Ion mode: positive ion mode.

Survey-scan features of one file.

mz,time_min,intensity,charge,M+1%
145.934,0.07,2.9e1,-,-
185.987,0.07,1.6e1,-,-
145.965,0.08,1.1e1,-,-
130.967,0.09,3.8e1,-,-
143.962,0.11,2.6e1,-,-
142.957,0.11,2.0e1,-,-
112.955,0.11,1.3e1,-,-
145.929,0.12,2.3e1,-,-
142.962,0.13,1.4e1,-,-
157.995,0.13,1.0e1,-,-
117.936,0.16,2.9e1,-,-
186.958,0.17,2.5e1,-,-
135.948,0.19,1.8e1,-,-
155.002,0.20,2.9e1,-,-
143.955,0.21,2.8e1,-,-
140.994,0.21,9.1e0,-,-
185.979,0.25,1.1e1,-,-
107.951,0.28,1.3e1,-,-
118.936,0.29,1.1e1,-,-
155.000,0.30,1.7e1,-,-
146.931,0.31,9.4e0,-,-
135.943,0.33,2.3e1,-,-
145.932,0.35,3.4e1,-,-
186.952,0.35,2.2e1,-,-
118.940,0.36,1.7e1,-,-
163.945,0.36,1.2e1,-,-
155.003,0.38,2.9e1,-,-
112.956,0.39,1.2e1,-,-
143.959,0.40,2.6e1,-,-
184.981,0.41,1.0e1,-,-
128.953,0.42,4.4e1,-,-
117.936,0.42,3.2e1,-,-
107.070,0.42,8.1e0,-,-
155.000,0.43,2.4e1,-,-
139.961,0.46,1.8e1,-,-
142.966,0.48,1.6e1,-,-
118.942,0.49,1.8e1,-,-
102.089,0.51,2.4e1,-,-
142.958,0.53,1.5e1,-,-
143.957,0.54,3.2e1,-,-
258.886,0.56,1.2e1,-,-
115.965,0.56,8.1e0,-,-
145.931,0.58,3.2e1,-,-
185.987,0.59,1.6e1,-,-
185.983,0.60,1.1e1,-,-
135.944,0.61,1.8e1,-,-
117.935,0.62,2.6e1,-,-
118.941,0.62,1.8e1,-,-
182.981,0.62,1.2e1,-,-
139.962,0.63,1.6e1,-,-
146.161,0.67,3.9e1,-,-
117.946,0.70,5.1e1,-,-
296.942,0.70,4.7e1,-,-
269.947,0.70,4.3e1,-,-
123.040,0.70,4.1e1,-,-
613.867,0.70,3.5e1,-,-
412.917,0.71,5.4e1,-,-
703.766,0.71,4.9e1,-,-
127.024,0.71,4.9e1,-,-
524.896,0.71,4.9e1,-,-
105.004,0.71,3.9e1,-,-
132.999,0.71,3.9e1,-,-
525.898,0.71,3.9e1,-,-
556.850,0.71,3.8e1,-,-
298.946,0.71,3.6e1,-,-
367.872,0.71,2.7e1,-,-
110.263,0.71,2.5e1,-,-
513.807,0.71,2.1e1,-,-
327.891,0.72,4.7e1,-,-
674.803,0.72,4.7e1,-,-
442.868,0.72,4.3e1,-,-
245.014,0.72,4.2e1,-,-
152.039,0.72,2.5e1,-,-
473.821,0.72,2.5e1,-,-
757.822,0.72,2.2e1,-,-
899.780,0.72,2.2e1,-,-
586.806,0.72,2.1e1,-,-
476.771,0.72,2.0e1,-,-
218.986,0.72,1.5e1,-,-
267.925,0.72,1.3e1,-,-
100.025,0.73,5.2e1,-,-
131.038,0.73,4.0e1,-,-
244.014,0.73,3.9e1,-,-
116.985,0.73,3.1e1,-,-
472.823,0.73,3.0e1,-,-
156.014,0.73,2.9e1,-,-
171.067,0.73,2.3e1,-,-
714.646,0.78,4.6e1,-,-
885.519,0.79,5.0e1,-,-
336.941,0.84,4.4e1,-,-
298.992,0.84,4.3e1,-,-
187.027,0.84,2.5e1,-,-
120.062,0.85,5.5e1,-,-
322.965,0.85,1.9e1,-,-
305.967,0.86,9.1e0,-,-
252.972,0.87,3.8e1,-,-
166.914,0.90,2.9e1,-,-
130.964,0.90,1.0e1,-,-
448.164,0.94,4.9e1,-,-
109.027,0.94,4.0e1,-,-
115.037,0.94,3.9e1,-,-
713.185,0.94,3.7e1,-,-
525.659,0.94,3.5e1,-,-
157.010,0.94,2.5e1,-,-
120.067,0.94,2.5e1,-,-
136.062,0.95,5.2e1,-,-
219.096,0.95,4.9e1,-,-
1067.308,0.95,4.5e1,-,-
133.061,0.95,3.2e1,-,-
175.112,0.95,2.2e1,-,-
673.163,0.96,5.1e1,-,-
414.042,0.96,5.0e1,-,-
134.045,0.96,4.7e1,-,-
381.547,0.96,4.2e1,-,-
775.126,0.96,3.9e1,-,-
106.048,0.96,2.1e1,-,-
1543.338,0.96,4.9e1,-,-
275.990,0.96,4.2e1,-,-
837.125,0.96,3.1e1,-,-
774.129,0.96,1.7e1,-,-
1582.298,0.96,1.5e1,-,-
499.109,0.97,4.0e1,-,-
799.133,0.97,3.7e1,-,-
531.058,0.97,3.3e1,-,-
860.128,0.97,2.3e1,-,-
912.026,0.97,1.7e1,-,-
210.940,0.98,3.7e1,-,-
461.209,0.98,2.9e1,-,-
874.077,0.98,2.4e1,-,-
530.051,0.99,1.3e1,-,-
519.001,1.00,3.0e1,-,-
322.960,1.00,1.3e1,-,-
476.168,1.01,2.8e1,-,-
494.007,1.01,2.4e1,-,-
247.039,1.01,3.1e1,-,-
565.048,1.02,1.8e1,-,-
229.151,1.02,1.8e1,-,-
314.068,1.02,1.1e1,-,-
495.011,1.03,4.2e1,-,-
116.063,1.04,1.8e1,-,-
145.053,1.05,1.2e1,-,-
285.917,1.05,1.0e1,-,-
523.972,1.05,9.3e0,-,-
205.949,1.06,1.5e1,-,-
106.046,1.07,1.1e1,-,-
231.980,1.07,9.2e0,-,-
139.023,1.07,9.1e0,-,-
264.019,1.09,2.7e1,-,-
154.994,1.09,9.3e0,-,-
230.986,1.10,1.8e1,-,-
333.969,1.10,1.3e1,-,-
129.015,1.11,1.6e1,-,-
205.952,1.12,3.1e1,-,-
334.966,1.12,1.7e1,-,-
244.991,1.12,2.1e1,-,-
358.930,1.12,9.1e0,-,-
277.966,1.13,5.6e1,-,-
393.977,1.14,2.6e1,-,-
157.014,1.15,2.4e1,-,-
143.031,1.15,2.1e1,-,-
102.090,1.15,1.8e1,-,-
101.023,1.15,9.1e0,-,-
113.023,1.16,1.7e1,-,-
143.035,1.17,2.3e1,-,-
264.015,1.18,1.7e1,-,-
134.043,1.18,1.5e1,-,-
145.050,1.18,1.2e1,-,-
396.031,1.18,2.8e1,-,-
277.112,1.18,2.2e1,-,-
495.010,1.19,1.5e1,-,-
141.018,1.19,1.1e1,-,-
169.012,1.20,4.7e1,-,-
365.110,1.20,1.9e1,-,-
486.017,1.20,1.3e1,-,-
440.020,1.22,1.0e1,-,-
155.005,1.22,9.7e0,-,-
143.960,1.23,1.0e1,-,-
115.036,1.23,2.1e1,-,-
113.963,1.24,2.3e1,-,-
338.093,1.25,1.7e1,-,-
396.032,1.27,3.5e1,-,-
128.951,1.28,2.0e1,-,-
127.035,1.28,1.7e1,-,-
460.201,1.29,3.8e1,-,-
152.056,1.29,3.1e1,-,-
275.988,1.29,3.0e1,-,-
276.121,1.29,1.5e1,-,-
169.986,1.29,1.2e1,-,-
386.014,1.30,1.9e1,-,-
439.016,1.30,1.5e1,-,-
136.057,1.31,4.1e1,-,-
101.021,1.31,1.7e1,-,-
145.049,1.31,1.2e1,-,-
217.129,1.32,4.5e1,-,-
136.061,1.32,3.7e1,-,-
102.091,1.33,2.0e1,-,-
124.038,1.34,2.4e1,-,-
127.036,1.34,1.3e1,-,-
302.953,1.36,9.1e0,-,-
143.958,1.37,1.2e1,-,-
349.958,1.38,1.1e1,-,-
114.968,1.39,9.2e0,-,-
349.965,1.40,1.2e1,-,-
123.052,1.41,1.1e1,-,-
191.016,1.41,1.0e1,-,-
189.034,1.43,1.8e1,-,-
135.023,1.43,1.0e1,-,-
104.052,1.44,3.1e1,-,-
158.962,1.45,2.6e1,-,-
463.979,1.45,1.7e1,-,-
307.079,1.47,2.6e1,-,-
147.077,1.47,1.1e1,-,-
244.989,1.48,1.7e1,-,-
170.012,1.48,1.3e1,-,-
143.033,1.49,5.5e1,1,9
141.015,1.49,4.3e1,-,-
447.984,1.49,1.3e1,-,-
695.899,1.49,1.2e1,-,-
115.033,1.49,1.2e1,-,-
123.007,1.49,1.1e1,-,-
462.983,1.50,5.0e1,-,-
222.059,1.50,4.4e1,1,23
187.022,1.50,2.2e1,-,-
392.981,1.50,1.6e1,-,-
405.979,1.51,5.6e1,-,-
125.021,1.51,4.9e1,-,-
450.979,1.51,4.9e1,-,-
588.053,1.51,1.6e1,-,-
454.984,1.51,1.7e1,-,-
102.088,1.51,1.7e1,-,-
243.991,1.51,1.6e1,-,-
321.999,1.51,1.3e1,-,-
409.015,1.52,3.4e1,-,-
307.074,1.52,2.9e1,-,-
227.016,1.52,2.7e1,-,-
365.978,1.52,1.2e1,-,-
421.974,1.52,8.6e0,-,-
123.001,1.52,8.5e0,-,-
193.030,1.53,1.2e1,-,-
147.026,1.54,3.9e1,-,-
682.890,1.54,2.2e1,-,-
185.948,1.54,1.0e1,-,-
157.012,1.55,5.6e1,-,-
442.976,1.55,2.3e1,-,-
589.072,1.55,1.7e1,-,-
130.016,1.55,1.4e1,-,-
201.956,1.56,3.9e1,-,-
406.144,1.56,1.9e1,-,-
335.938,1.56,2.8e1,-,-
117.933,1.59,1.1e1,-,-
293.572,1.59,1.0e1,-,-
127.036,1.60,1.0e1,-,-
130.968,1.61,2.4e1,-,-
674.166,1.61,1.5e1,-,-
287.967,1.61,1.4e1,-,-
228.960,1.65,4.1e1,-,-
143.959,1.65,2.2e1,-,-
211.961,1.66,2.3e1,-,-
135.945,1.69,1.4e1,-,-
118.943,1.71,1.1e1,-,-
145.937,1.73,1.9e1,-,-
127.039,1.73,1.2e1,-,-
143.031,1.73,9.3e0,-,-
117.939,1.75,1.4e1,-,-
182.080,1.78,3.1e1,-,-
121.065,1.78,3.9e1,-,-
172.059,1.78,1.1e1,-,-
128.951,1.79,3.1e1,-,-
278.566,1.79,1.9e1,-,-
337.078,1.79,1.5e1,-,-
538.117,1.80,3.9e1,-,-
313.571,1.80,2.8e1,-,-
349.036,1.80,1.6e1,-,-
333.139,1.82,2.9e1,-,-
158.960,1.83,4.3e1,-,-
114.965,1.83,1.5e1,-,-
169.013,1.83,1.0e1,-,-
112.964,1.83,1.1e1,-,-
205.035,1.84,2.5e1,-,-
416.010,1.86,1.2e1,-,-
308.575,1.87,2.2e1,-,-
594.159,1.87,1.4e1,-,-
119.048,1.88,5.0e1,-,-
275.018,1.88,2.6e1,-,-
667.051,1.88,1.9e1,-,-
219.052,1.88,1.6e1,-,-
486.110,1.88,1.2e1,-,-
467.082,1.88,1.0e1,-,-
241.155,1.89,4.3e1,-,-
213.981,1.89,3.6e1,-,-
298.567,1.89,3.4e1,-,-
159.024,1.89,1.5e1,-,-
269.157,1.89,4.4e1,-,-
290.975,1.89,3.3e1,-,-
189.955,1.89,3.2e1,-,-
290.135,1.89,1.6e1,-,-
102.090,1.90,2.7e1,-,-
494.171,1.90,8.1e0,-,-
145.011,1.92,9.0e0,-,-
145.930,1.97,1.4e1,-,-
588.113,1.98,1.2e1,-,-
219.131,1.99,2.7e1,-,-
155.002,1.99,1.6e1,-,-
916.306,1.99,1.1e1,-,-
111.020,2.01,1.2e1,-,-
193.127,2.03,1.3e1,-,-
348.063,2.03,1.0e1,-,-
288.204,2.04,2.2e1,-,-
128.951,2.08,3.6e1,-,-
102.093,2.08,2.7e1,-,-
143.112,2.08,9.1e0,-,-
157.992,2.08,9.1e0,-,-
139.964,2.10,8.6e0,-,-
145.932,2.11,1.3e1,-,-
153.016,2.11,1.7e1,-,-
166.085,2.11,1.2e1,-,-
334.160,2.12,5.4e1,-,-
114.971,2.14,1.2e1,-,-
230.153,2.15,1.1e1,-,-
478.103,2.16,3.1e1,-,-
203.139,2.16,2.0e1,-,-
123.041,2.16,1.8e1,-,-
115.963,2.17,1.7e1,-,-
143.952,2.17,1.0e1,-,-
154.997,2.19,1.7e1,-,-
568.142,2.21,4.3e1,-,-
186.957,2.21,2.6e1,-,-
102.091,2.21,2.3e1,-,-
145.928,2.21,1.1e1,-,-
159.962,2.22,1.1e1,-,-
130.053,2.26,9.1e0,-,-
111.019,2.27,2.2e1,-,-
166.089,2.27,1.3e1,-,-
120.080,2.27,1.0e1,-,-
181.060,2.30,2.4e1,-,-
538.125,2.31,4.2e1,-,-
141.054,2.31,1.5e1,-,-
253.115,2.31,9.1e0,-,-
185.984,2.31,9.1e0,-,-
206.062,2.31,8.5e0,-,-
189.121,2.32,3.3e1,-,-
112.958,2.32,1.0e1,-,-
346.206,2.33,1.0e1,-,-
157.998,2.33,1.0e1,-,-
215.136,2.36,2.3e1,-,-
179.045,2.38,2.5e1,-,-
100.507,2.39,1.0e1,-,-
115.962,2.40,1.4e1,-,-
143.960,2.40,1.1e1,-,-
111.982,2.41,1.2e1,-,-
114.972,2.42,1.2e1,-,-
376.162,2.43,1.3e1,-,-
186.956,2.44,2.3e1,-,-
130.966,2.44,4.5e1,-,-
169.048,2.44,2.3e1,-,-
187.056,2.44,1.9e1,-,-
201.009,2.44,1.2e1,-,-
155.001,2.46,2.4e1,-,-
111.021,2.49,2.6e1,-,-
145.929,2.49,1.4e1,-,-
199.143,2.49,1.4e1,-,-
219.965,2.52,3.5e1,-,-
189.952,2.52,3.4e1,-,-
142.968,2.53,1.2e1,-,-
103.055,2.55,3.8e1,-,-
149.055,2.55,3.4e1,-,-
434.158,2.56,2.9e1,-,-
452.169,2.56,2.7e1,-,-
185.983,2.56,1.0e1,-,-
186.959,2.58,2.6e1,-,-
179.066,2.59,3.4e1,-,-
139.019,2.59,1.0e1,-,-
137.056,2.60,5.1e1,-,-
100.507,2.60,1.0e1,-,-
128.951,2.60,4.8e1,-,-
434.154,2.61,4.0e1,-,-
145.935,2.61,2.1e1,-,-
130.968,2.62,4.6e1,-,-
369.094,2.62,1.6e1,-,-
102.090,2.63,2.7e1,-,-
158.000,2.65,1.1e1,-,-
370.994,2.66,3.0e1,-,-
139.027,2.66,1.0e1,-,-
369.996,2.66,5.4e1,-,-
130.964,2.66,4.2e1,-,-
382.165,2.66,2.6e1,-,-
110.020,2.68,1.0e1,-,-
115.968,2.72,1.3e1,-,-
406.139,2.72,9.1e0,-,-
128.954,2.73,3.9e1,-,-
201.120,2.73,1.3e1,-,-
304.183,2.73,9.0e0,-,-
331.196,2.74,1.5e1,-,-
169.984,2.77,9.1e0,-,-
155.000,2.77,2.4e1,-,-
158.075,2.77,1.6e1,-,-
159.027,2.78,3.3e1,-,-
159.957,2.78,1.0e1,-,-
157.135,2.79,1.2e1,-,-
112.015,2.80,1.3e1,-,-
